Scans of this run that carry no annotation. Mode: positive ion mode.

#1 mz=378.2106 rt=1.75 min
strong (>30%): 355.1935 356.1989
medium (5-30%): 143.0865 151.0213 189.0041 196.9354 226.8967 227.2009 241.0565 246.9754 295.1277 331.1339 335.1671 336.1571 353.1896 357.1905 362.8325 375.3305

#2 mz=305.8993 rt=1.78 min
strong (>30%): 253.8797 282.8834
medium (5-30%): 81.0314 81.0751 120.9722 127.8922 186.9899 197.8927 199.1716 213.8852 215.9021 218.0521 223.0124 226.8911 264.8727 281.8745 299.8669 304.1538

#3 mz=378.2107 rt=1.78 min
strong (>30%): 355.1942 356.1970
medium (5-30%): 149.9492 165.0486 205.0217 209.0857 225.0206 227.1989 281.1251 298.0000 318.7946 330.8321 333.1454 335.1648 337.1829 351.1728 351.8544 352.8336

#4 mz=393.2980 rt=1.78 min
strong (>30%): 149.0226 347.1890 393.3002
medium (5-30%): 138.9854 149.0021 150.0289 164.9997 174.9933 179.0174 228.2140 272.9091 307.1358 325.1400 327.1632 329.1805 361.0305 365.2013 373.8095

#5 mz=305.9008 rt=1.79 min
strong (>30%): 253.8833 282.8834
medium (5-30%): 132.9637 180.8870 195.8850 201.8888 226.8934 231.8923 235.8707 261.9299 269.8531 276.8696 276.8979 281.8711 283.1238 294.9132 296.8786 304.1453

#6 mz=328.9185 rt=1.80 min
strong (>30%): 208.8837 226.8933 282.8823
medium (5-30%): 151.1109 180.8871 201.8626 214.8959 215.8990 224.9061 227.9014 228.8866 237.8855 253.9105 280.8894 282.9246 284.8829 301.8580 324.8651

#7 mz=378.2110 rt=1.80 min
strong (>30%): 355.1924
medium (5-30%): 107.0485 125.0069 165.0064 191.0510 223.0452 227.1973 252.0769 296.1034 332.8553 335.1633 336.8030 337.1837 338.1811 353.1830 355.8960 356.1978 375.2247

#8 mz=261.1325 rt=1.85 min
strong (>30%): 261.1316
medium (5-30%): 97.9698 99.0774 125.9633 197.9204 219.9377 220.8730 259.1260
weak (<5%): 125.0925 145.9928 180.1788 188.9417 194.9563 211.9141 237.9327 241.8646 254.8835

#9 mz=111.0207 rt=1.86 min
strong (>30%): 87.0044 96.0097
medium (5-30%): 78.0003 97.0093 99.0134 99.9478 105.0155 106.0149
weak (<5%): 87.0553 87.1183 88.0018 88.9513 89.9649 98.0095 100.9450 107.0200 108.0202

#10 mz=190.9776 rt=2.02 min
strong (>30%): 121.9659 123.9679 144.9815 166.9651
medium (5-30%): 105.9635 117.9775 119.0046 131.9705 132.9542 133.9618 140.9361 141.9831 146.9766 157.0671 160.0276 164.9456 174.1013 186.9300

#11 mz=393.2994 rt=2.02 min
strong (>30%): 149.0228 325.1466 347.1896 365.2000
medium (5-30%): 90.9461 126.9845 159.0110 167.0378 227.1972 255.0682 285.1165 307.1360 323.1062 327.1783 329.1790 330.1815 371.2086 379.3454

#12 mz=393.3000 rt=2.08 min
strong (>30%): 149.0248 347.1881 393.2964
medium (5-30%): 150.0261 157.0309 167.0339 199.1739 311.1610 323.8892 325.1431 329.1824 336.7090 336.8328 341.1884 346.1945 348.2012 349.1813 365.1963

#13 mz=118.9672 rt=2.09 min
strong (>30%): 118.9650
medium (5-30%): 74.9507 76.9323 85.9392 94.9447 96.9957 102.9548 104.1277 106.0165 108.9578 112.9571 116.9739

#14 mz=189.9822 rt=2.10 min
strong (>30%): 121.9665
medium (5-30%): 83.0826 84.0838 116.9279 119.9752 126.1012 131.9722 135.9707 144.9608 144.9795 163.0323 165.9705 167.0335 167.9713 168.9670 170.0385 176.0189 184.9881

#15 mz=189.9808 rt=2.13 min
strong (>30%): 121.9658
medium (5-30%): 87.0435 105.9629 117.9794 123.9703 124.9583 131.9617 135.9878 138.9863 144.9818 146.9755 149.0671 149.9510 163.0274 166.9843 167.9663 168.9636 173.0485

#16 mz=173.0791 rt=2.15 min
strong (>30%): 173.0794
medium (5-30%): 84.9556 86.0686 90.9080 107.9501 120.9791 125.9664 131.9361 137.0939 137.9650 139.9866 148.9740 149.9417 150.0127 155.1177 162.0151 167.9520 169.9527

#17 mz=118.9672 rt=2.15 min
strong (>30%): 106.0192 112.9507 118.9676
medium (5-30%): 90.9462 94.9408 95.9500

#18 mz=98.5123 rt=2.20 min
strong (>30%): 87.0042 96.0096
medium (5-30%): 95.0106
weak (<5%): 86.0059 86.8992 87.1064 88.0040 90.9483 91.0466 93.0178

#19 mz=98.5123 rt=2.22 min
strong (>30%): 87.0040 96.0097
medium (5-30%): 95.0114
weak (<5%): 74.9545 86.0066 90.9478 97.0080

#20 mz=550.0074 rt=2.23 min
strong (>30%): 115.9615 133.9725 151.9803 247.9335 471.9764 527.0020
medium (5-30%): 74.9335 131.9745 149.9858 185.9499 187.0957 246.9193 248.9208 299.9301 411.9545 434.6881 527.9860 528.4953

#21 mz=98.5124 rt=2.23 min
strong (>30%): 87.0040 96.0093
medium (5-30%): 86.0066 95.0119
weak (<5%): 87.1126 88.0103 88.0244 90.9469 95.9874 97.0093

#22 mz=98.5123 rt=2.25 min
strong (>30%): 87.0044 96.0098
medium (5-30%): 86.0084 95.0109
weak (<5%): 77.0017 77.9973 82.9985 85.9627 87.0374 88.0054 88.0210 90.9466 92.0523 96.0464 97.0098

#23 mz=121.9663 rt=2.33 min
strong (>30%): 121.9662
medium (5-30%): 88.9514 90.9467 98.0088 99.9483 111.9680 113.9644 117.9496 117.9773 119.0044

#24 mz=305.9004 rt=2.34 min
strong (>30%): 87.0470 148.9386 164.9500 175.0992 189.1246 189.8788 190.8842 198.9101 205.1906 208.9788 215.8967 217.0670 253.0188 280.8928 281.0466 282.8730 282.9192 283.0571

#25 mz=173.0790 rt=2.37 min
strong (>30%): 149.9404 173.0783
medium (5-30%): 80.9932 107.9605 120.9579 131.9319 131.9745 132.0088 137.9694 140.9552 142.9674 143.9771 144.9754 148.9850 150.0128 153.9597 155.9708 167.9516

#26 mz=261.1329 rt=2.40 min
strong (>30%): 261.1323
medium (5-30%): 90.9782 117.0551 214.9568 217.0524 217.8881 219.0311 231.8946 235.0649 237.0631 237.9414 257.8902 259.1210
weak (<5%): 147.0081 169.1069 184.9555 194.9742

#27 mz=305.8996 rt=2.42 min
strong (>30%): 128.9989 203.0221 206.0264 217.8652 218.8738 222.1628 226.8931 249.0659 252.9016 263.1620 270.3161 276.8554 280.8958 281.0538 281.9152 282.8908 283.9704 290.9577

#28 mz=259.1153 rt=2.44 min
strong (>30%): 259.1172
medium (5-30%): 141.1309 166.0840 180.0627 192.9785 193.1396 236.9029 237.9874 254.1763 256.1078
weak (<5%): 129.9335 143.9842 150.9810 212.9709 237.9484 240.1531 241.1579 253.9064

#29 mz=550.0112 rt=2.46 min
strong (>30%): 115.9602 133.9697 151.9821
medium (5-30%): 74.9345 134.0493 159.9710 245.9493 248.9258 299.9405 319.9209 451.9546 476.4662 499.1647 515.4811 526.9858 527.4984 527.9990 545.9650

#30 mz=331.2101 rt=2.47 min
strong (>30%): 226.8981 282.8810 331.2134
medium (5-30%): 102.0544 103.0407 110.9520 115.0799 190.8741 198.1588 224.8894 226.9736 227.2049 228.9052 236.8748 244.9065 286.8895 323.1336 329.1916

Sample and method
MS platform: maXis
This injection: run type: blank; method: RP C18 LC-MS/MS positive, maXis qTOF
Study: AMG 500 antibiotics 09222016
